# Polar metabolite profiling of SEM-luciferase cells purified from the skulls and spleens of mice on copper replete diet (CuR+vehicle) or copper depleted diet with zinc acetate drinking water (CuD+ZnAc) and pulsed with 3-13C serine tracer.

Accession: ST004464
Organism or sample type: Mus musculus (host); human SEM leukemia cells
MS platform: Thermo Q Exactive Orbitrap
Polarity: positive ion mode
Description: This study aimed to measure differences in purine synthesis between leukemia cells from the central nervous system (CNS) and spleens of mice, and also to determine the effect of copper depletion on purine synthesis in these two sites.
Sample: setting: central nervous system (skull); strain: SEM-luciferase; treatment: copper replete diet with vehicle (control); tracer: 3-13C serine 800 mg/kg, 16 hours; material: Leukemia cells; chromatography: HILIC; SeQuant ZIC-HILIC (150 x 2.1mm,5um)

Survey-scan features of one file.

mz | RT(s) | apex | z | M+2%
305.145 | 359 | 1.4e5 | - | -
231.093 | 359 | 1.4e5 | - | -
138.054 | 360 | 1.9e5 | - | -
90.055 | 360 | 1.8e5 | - | -
333.007 | 360 | 1.1e5 | - | -
753.487 | 360 | 1.0e5 | - | -
786.132 | 361 | 1.1e6 | 1 | -
201.159 | 361 | 7.4e5 | - | -
778.485 | 361 | 6.5e5 | 1 | -
258.101 | 361 | 4.2e5 | - | -
373.153 | 361 | 2.7e5 | - | -
636.007 | 361 | 2.6e5 | - | -
247.123 | 361 | 2.3e5 | - | -
358.144 | 361 | 2.0e5 | - | -
386.143 | 361 | 1.2e5 | - | -
457.294 | 361 | 1.0e5 | - | -
445.151 | 361 | 9.6e4 | - | -
121.081 | 362 | 4.0e5 | - | -
404.097 | 362 | 2.1e5 | - | -
266.067 | 362 | 1.3e5 | - | -
156.101 | 362 | 1.2e5 | - | -
467.355 | 362 | 1.1e5 | - | -
116.104 | 363 | 6.2e5 | - | -
280.081 | 363 | 1.5e5 | - | -
167.089 | 363 | 1.0e5 | - | -
208.062 | 363 | 9.8e4 | - | -
116.077 | 365 | 4.8e5 | - | -
118.077 | 365 | 3.7e5 | - | -
270.066 | 365 | 2.3e5 | - | -
243.106 | 365 | 1.2e5 | - | -
159.091 | 365 | 9.6e4 | - | -
155.010 | 366 | 1.1e6 | - | -
189.086 | 366 | 8.4e5 | - | -
238.070 | 366 | 1.9e5 | - | -
429.264 | 366 | 1.7e5 | - | -
231.129 | 366 | 1.5e5 | - | -
228.228 | 366 | 1.4e5 | - | -
485.365 | 366 | 1.4e5 | - | -
172.036 | 366 | 1.3e5 | - | -
116.078 | 367 | 3.8e5 | - | -
314.111 | 367 | 2.7e5 | - | -
159.076 | 367 | 2.5e5 | - | -
578.118 | 367 | 1.9e5 | - | -
385.055 | 367 | 1.4e5 | - | -
163.132 | 367 | 1.2e5 | - | -
269.099 | 367 | 1.0e5 | - | -
226.119 | 368 | 7.3e5 | - | -
176.127 | 368 | 2.3e5 | - | -
780.447 | 368 | 1.8e5 | - | -
177.142 | 368 | 1.8e5 | - | -
443.279 | 368 | 1.6e5 | - | -
131.085 | 368 | 1.2e5 | - | -
194.101 | 369 | 3.2e5 | - | -
261.137 | 369 | 2.7e5 | - | -
366.986 | 369 | 2.7e5 | - | -
184.060 | 369 | 1.6e5 | - | -
256.169 | 369 | 1.5e5 | - | -
116.076 | 370 | 8.6e5 | - | -
182.047 | 370 | 7.6e5 | - | -
304.138 | 370 | 6.7e5 | - | -
217.115 | 370 | 3.4e5 | - | -
244.087 | 370 | 3.2e5 | - | -
956.321 | 370 | 2.4e5 | - | -
338.120 | 370 | 2.0e5 | - | -
116.054 | 370 | 1.9e5 | - | -
281.103 | 370 | 1.5e5 | - | -
173.200 | 370 | 1.5e5 | - | -
126.054 | 370 | 1.3e5 | - | -
537.970 | 372 | 1.1e6 | 1 | -
157.060 | 372 | 9.4e5 | - | -
206.100 | 372 | 8.6e5 | - | -
283.123 | 372 | 5.1e5 | - | -
189.122 | 372 | 4.4e5 | - | -
457.086 | 372 | 4.2e5 | - | -
176.037 | 372 | 3.8e5 | - | -
202.070 | 372 | 3.7e5 | - | -
424.066 | 372 | 3.4e5 | - | -
187.107 | 372 | 2.8e5 | - | -
146.026 | 372 | 2.5e5 | - | -
268.077 | 372 | 2.0e5 | - | -
172.060 | 372 | 2.0e5 | - | -
167.033 | 372 | 1.7e5 | - | -
210.059 | 372 | 1.7e5 | - | -
179.063 | 372 | 1.5e5 | - | -
347.081 | 372 | 1.3e5 | - | -
463.062 | 373 | 9.9e5 | - | -
442.074 | 373 | 8.5e5 | - | -
160.096 | 373 | 6.7e5 | - | -
480.086 | 373 | 3.4e5 | - | -
410.947 | 373 | 2.6e5 | - | -
176.992 | 373 | 2.4e5 | - | -
143.081 | 373 | 2.3e5 | - | -
350.961 | 373 | 2.2e5 | - | -
186.112 | 373 | 2.1e5 | - | -
260.189 | 373 | 2.0e5 | - | -
542.926 | 373 | 1.8e5 | - | -
221.014 | 373 | 1.3e5 | - | -
158.080 | 373 | 1.3e5 | - | -
261.053 | 374 | 8.3e5 | - | -
279.061 | 374 | 7.0e5 | - | -
501.360 | 374 | 5.4e5 | - | -
171.089 | 374 | 5.3e5 | - | -
116.105 | 374 | 5.0e5 | - | -
273.100 | 374 | 4.8e5 | - | -
212.210 | 374 | 4.5e5 | - | -
182.088 | 374 | 4.3e5 | - | -
289.063 | 374 | 4.2e5 | - | -
814.431 | 374 | 3.9e5 | - | -
367.031 | 374 | 3.9e5 | - | -
183.028 | 374 | 3.7e5 | - | -
343.243 | 374 | 3.5e5 | - | -
113.023 | 374 | 3.5e5 | - | -
384.134 | 374 | 3.2e5 | - | -
426.346 | 374 | 3.2e5 | - | -
171.074 | 374 | 2.8e5 | - | -
169.169 | 374 | 2.6e5 | - | -
577.380 | 374 | 2.6e5 | - | -
441.077 | 374 | 2.6e5 | - | -
878.437 | 374 | 2.5e5 | - | -
447.029 | 374 | 2.2e5 | - | -
91.054 | 374 | 2.0e5 | - | -
159.148 | 374 | 2.0e5 | - | -
221.089 | 374 | 1.9e5 | - | -
109.076 | 374 | 1.8e5 | - | -
469.370 | 374 | 1.5e5 | - | -
191.104 | 375 | 1.1e6 | - | -
308.122 | 375 | 9.9e5 | - | -
197.044 | 375 | 9.1e5 | - | -
322.063 | 375 | 8.8e5 | - | -
182.164 | 375 | 5.9e5 | - | -
126.102 | 375 | 4.5e5 | - | -
183.077 | 375 | 3.3e5 | - | -
117.077 | 375 | 2.8e5 | - | -
219.016 | 375 | 2.6e5 | - | -
359.237 | 375 | 2.6e5 | - | -
219.131 | 375 | 2.6e5 | - | -
144.096 | 375 | 2.5e5 | - | -
358.351 | 375 | 2.4e5 | - | -
734.535 | 375 | 2.4e5 | - | -
95.060 | 375 | 1.9e5 | - | -
162.008 | 375 | 1.8e5 | - | -
294.106 | 375 | 1.8e5 | - | -
441.921 | 375 | 1.7e5 | - | -
838.601 | 375 | 1.5e5 | - | -
118.065 | 376 | 1.1e6 | - | -
286.052 | 376 | 1.1e6 | 1 | -
955.317 | 376 | 4.6e5 | - | -
702.978 | 376 | 3.9e5 | 1 | -
263.080 | 376 | 3.3e5 | - | -
783.540 | 376 | 2.7e5 | - | -
278.077 | 376 | 2.5e5 | - | -
150.997 | 376 | 1.8e5 | - | -
135.101 | 376 | 1.5e5 | - | -
121.064 | 377 | 5.9e5 | - | -
125.070 | 377 | 4.9e5 | - | -
142.095 | 377 | 4.0e5 | - | -
485.041 | 377 | 3.8e5 | - | -
262.121 | 377 | 3.8e5 | - | -
156.076 | 377 | 3.4e5 | - | -
437.067 | 377 | 2.8e5 | - | -
173.044 | 377 | 2.5e5 | - | -
389.012 | 377 | 2.0e5 | - | -
502.363 | 377 | 1.6e5 | - | -
130.067 | 378 | 8.2e5 | - | -
127.075 | 378 | 5.6e5 | - | -
156.073 | 378 | 5.5e5 | - | -
223.104 | 378 | 2.4e5 | - | -
142.086 | 378 | 2.3e5 | - | -
263.087 | 378 | 2.1e5 | - | -
107.049 | 378 | 2.1e5 | - | -
267.040 | 378 | 1.9e5 | - | -
164.070 | 378 | 1.9e5 | - | -
836.586 | 378 | 1.8e5 | - | -
114.110 | 378 | 1.7e5 | - | -
879.439 | 378 | 1.4e5 | - | -
454.151 | 380 | 5.6e5 | - | -
224.055 | 380 | 5.4e5 | - | -
301.041 | 380 | 5.3e5 | - | -
182.072 | 380 | 4.6e5 | - | -
226.042 | 380 | 3.9e5 | - | -
141.018 | 380 | 3.7e5 | - | -
118.082 | 380 | 3.5e5 | - | -
137.059 | 380 | 3.4e5 | - | -
326.071 | 380 | 2.9e5 | - | -
116.106 | 380 | 2.8e5 | - | -
173.081 | 380 | 2.7e5 | - | -
569.075 | 380 | 2.3e5 | - | -
155.033 | 380 | 2.2e5 | - | -
213.096 | 380 | 1.9e5 | - | -
142.122 | 380 | 1.7e5 | - | -
766.501 | 380 | 1.5e5 | - | -
163.132 | 380 | 1.4e5 | - | -
118.051 | 380 | 1.3e5 | - | -
703.541 | 381 | 4.9e5 | - | -
251.179 | 381 | 2.4e5 | - | -
750.375 | 381 | 2.4e5 | - | -
117.102 | 381 | 2.1e5 | - | -
116.042 | 381 | 2.1e5 | - | -
445.310 | 381 | 2.1e5 | - | -
796.510 | 381 | 1.8e5 | - | -
282.110 | 381 | 1.8e5 | - | -
196.096 | 381 | 1.2e5 | - | -
162.104 | 382 | 1.0e6 | - | -
307.028 | 382 | 9.9e5 | - | -
319.050 | 382 | 7.9e5 | - | -
301.020 | 382 | 7.8e5 | - | -
380.129 | 382 | 7.1e5 | - | -
209.042 | 382 | 5.1e5 | - | -
499.037 | 382 | 4.3e5 | - | -
752.483 | 382 | 2.9e5 | - | -
468.360 | 382 | 2.4e5 | - | -
815.435 | 382 | 2.2e5 | - | -
368.297 | 382 | 1.8e5 | - | -
269.203 | 382 | 1.6e5 | - | -
174.127 | 382 | 1.2e5 | - | -
162.166 | 383 | 4.7e5 | - | -
708.480 | 383 | 2.6e5 | - | -
148.124 | 383 | 1.9e5 | - | -
193.001 | 383 | 1.9e5 | - | -
797.593 | 383 | 1.7e5 | - | -
157.133 | 383 | 1.7e5 | - | -
144.065 | 384 | 5.6e5 | - | -
262.084 | 384 | 3.9e5 | - | -
118.081 | 384 | 3.3e5 | - | -
180.068 | 384 | 2.1e5 | - | -
155.106 | 384 | 2.0e5 | - | -
118.122 | 384 | 1.8e5 | - | -
184.072 | 384 | 1.7e5 | - | -
91.713 | 384 | 1.7e5 | - | -
744.521 | 384 | 1.6e5 | - | -
73.076 | 385 | 9.4e5 | - | -
101.071 | 385 | 9.2e5 | - | -
97.076 | 385 | 6.6e5 | - | -
122.071 | 385 | 5.8e5 | - | -
113.070 | 385 | 3.7e5 | - | -
118.090 | 385 | 3.4e5 | - | -
255.037 | 385 | 3.4e5 | - | -
243.044 | 385 | 3.2e5 | - | -
172.152 | 385 | 2.8e5 | - | -
746.534 | 385 | 2.5e5 | - | -
102.091 | 385 | 2.4e5 | - | -
456.891 | 385 | 2.3e5 | - | -
260.069 | 385 | 2.0e5 | - | -
216.193 | 385 | 1.8e5 | - | -
186.148 | 385 | 1.5e5 | - | -
153.040 | 385 | 1.5e5 | - | -
146.081 | 386 | 1.1e6 | - | -
162.121 | 386 | 7.9e5 | - | -
162.101 | 386 | 4.6e5 | - | -
162.125 | 386 | 4.0e5 | - | -
146.122 | 386 | 3.9e5 | - | -
281.130 | 386 | 3.7e5 | - | -
148.121 | 386 | 2.8e5 | - | -
156.149 | 386 | 2.8e5 | - | -
255.002 | 386 | 2.3e5 | - | -
138.048 | 386 | 1.7e5 | - | -
156.986 | 386 | 1.7e5 | - | -
307.054 | 388 | 1.0e6 | - | -
162.056 | 388 | 5.5e5 | - | -
152.070 | 388 | 3.0e5 | - | -
162.096 | 388 | 2.1e5 | - | -
133.031 | 388 | 2.1e5 | - | -
366.281 | 388 | 1.7e5 | - | -
124.039 | 388 | 1.7e5 | - | -
146.111 | 389 | 4.7e5 | - | -
170.117 | 389 | 2.9e5 | - | -
103.038 | 389 | 1.9e5 | - | -
173.055 | 389 | 1.8e5 | - | -
441.078 | 389 | 1.6e5 | - | -
160.133 | 390 | 1.1e6 | - | -
198.075 | 390 | 7.2e5 | - | -
239.144 | 390 | 6.5e5 | - | -
173.091 | 390 | 5.3e5 | - | -
681.450 | 390 | 3.7e5 | - | -
438.195 | 390 | 3.2e5 | - | -
385.055 | 390 | 2.6e5 | - | -
280.153 | 390 | 2.2e5 | - | -
87.044 | 390 | 1.7e5 | - | -
461.181 | 390 | 1.6e5 | - | -
412.367 | 391 | 9.6e5 | 1 | -
163.109 | 391 | 8.9e5 | - | -
137.082 | 391 | 6.9e5 | - | -
151.097 | 391 | 4.7e5 | - | -
212.162 | 391 | 4.1e5 | - | -
166.097 | 391 | 3.5e5 | - | -
345.065 | 391 | 3.2e5 | - | -
165.113 | 391 | 2.7e5 | - | -
424.341 | 391 | 2.5e5 | - | -
308.058 | 391 | 2.3e5 | - | -
429.363 | 391 | 2.2e5 | - | -
486.326 | 391 | 2.1e5 | - | -
445.952 | 391 | 2.0e5 | - | -
215.136 | 391 | 1.8e5 | - | -
244.148 | 391 | 1.6e5 | - | -
354.211 | 391 | 1.5e5 | - | -
382.323 | 391 | 1.5e5 | - | -
261.060 | 391 | 1.2e5 | - | -
162.168 | 392 | 4.7e5 | - | -
428.059 | 392 | 4.7e5 | - | -
461.332 | 392 | 3.5e5 | - | -
329.034 | 392 | 2.3e5 | - | -
175.147 | 392 | 1.8e5 | - | -
440.918 | 393 | 9.8e5 | - | -
286.239 | 393 | 7.8e5 | - | -
89.115 | 393 | 6.3e5 | - | -
144.101 | 393 | 5.4e5 | - | -
234.093 | 393 | 5.1e5 | - | -
146.112 | 393 | 4.9e5 | - | -
407.088 | 393 | 4.5e5 | 1 | -
236.010 | 393 | 3.9e5 | - | -
147.114 | 393 | 3.6e5 | - | -
252.084 | 393 | 2.7e5 | - | -
146.164 | 393 | 2.2e5 | - | -
370.149 | 393 | 2.1e5 | - | -
350.289 | 393 | 1.6e5 | - | -
146.111 | 394 | 5.0e5 | - | -
174.997 | 394 | 3.6e5 | - | -
249.102 | 394 | 2.7e5 | - | -
162.058 | 394 | 2.5e5 | - | -
388.235 | 394 | 2.0e5 | - | -
342.087 | 394 | 1.9e5 | - | -
222.146 | 394 | 1.4e5 | - | -
275.066 | 396 | 4.6e5 | - | -
179.063 | 396 | 1.7e5 | - | -
722.476 | 397 | 9.8e5 | - | -
236.993 | 397 | 3.2e5 | - | -
274.179 | 397 | 3.2e5 | - | -
116.076 | 397 | 2.2e5 | - | -
244.073 | 397 | 1.8e5 | - | -
232.077 | 397 | 1.6e5 | - | -
243.959 | 397 | 1.3e5 | - | -
173.132 | 397 | 1.2e5 | - | -
213.121 | 398 | 5.2e5 | - | -
134.081 | 398 | 4.8e5 | - | -
363.075 | 398 | 2.6e5 | - | -
245.188 | 398 | 1.7e5 | - | -
250.172 | 398 | 1.5e5 | - | -
277.080 | 399 | 6.0e5 | - | -
597.937 | 399 | 2.2e5 | - | -
128.953 | 399 | 2.0e5 | - | -
489.332 | 399 | 2.0e5 | - | -
255.200 | 399 | 1.8e5 | - | -
199.143 | 399 | 1.3e5 | - | -
312.264 | 399 | 1.3e5 | - | -
144.987 | 399 | 1.3e5 | - | -
112.086 | 400 | 1.1e6 | - | -
73.076 | 400 | 9.8e5 | - | -
140.081 | 400 | 6.0e5 | - | -
247.123 | 400 | 4.5e5 | - | -
255.037 | 400 | 3.6e5 | - | -
115.086 | 400 | 2.9e5 | - | -
410.051 | 400 | 2.6e5 | - | -
207.122 | 400 | 1.8e5 | - | -
272.126 | 400 | 1.6e5 | - | -
143.081 | 400 | 1.6e5 | - | -
356.263 | 400 | 1.4e5 | - | -
197.089 | 400 | 1.4e5 | - | -
186.112 | 400 | 1.2e5 | - | -
168.076 | 401 | 2.2e5 | - | -
621.406 | 401 | 2.0e5 | - | -
101.107 | 401 | 1.7e5 | - | -
432.255 | 401 | 1.7e5 | - | -
142.122 | 401 | 1.6e5 | - | -
242.170 | 401 | 1.2e5 | - | -
160.180 | 401 | 1.2e5 | - | -
116.066 | 403 | 4.1e5 | - | -
116.037 | 403 | 1.5e5 | - | -
196.096 | 403 | 1.2e5 | - | -
365.155 | 404 | 8.3e5 | 1 | -
147.022 | 404 | 3.4e5 | - | -
214.069 | 404 | 3.2e5 | - | -
723.480 | 404 | 3.0e5 | - | -
435.194 | 404 | 2.7e5 | - | -
444.283 | 404 | 2.2e5 | - | -
256.169 | 404 | 1.6e5 | - | -
157.133 | 404 | 1.5e5 | - | -
836.586 | 404 | 1.4e5 | - | -
242.207 | 404 | 1.3e5 | - | -
172.066 | 405 | 3.4e5 | - | -
188.034 | 405 | 2.8e5 | - | -
306.252 | 405 | 2.7e5 | - | -
207.016 | 405 | 2.5e5 | - | -
117.067 | 405 | 2.2e5 | - | -
118.090 | 405 | 2.0e5 | - | -
156.138 | 405 | 2.0e5 | - | -
375.073 | 405 | 1.8e5 | - | -
136.112 | 405 | 1.6e5 | - | -
294.106 | 405 | 1.5e5 | - | -
214.226 | 405 | 1.4e5 | - | -
832.083 | 406 | 2.5e5 | - | -
812.106 | 406 | 2.5e5 | - | -
187.071 | 406 | 2.1e5 | - | -
366.281 | 406 | 1.4e5 | - | -
387.070 | 406 | 1.4e5 | - | -
206.100 | 406 | 1.3e5 | - | -
410.352 | 407 | 7.5e5 | 1 | -
445.357 | 407 | 7.1e5 | - | -
149.026 | 407 | 4.2e5 | - | -
458.281 | 407 | 3.3e5 | - | -
112.075 | 407 | 2.1e5 | - | -
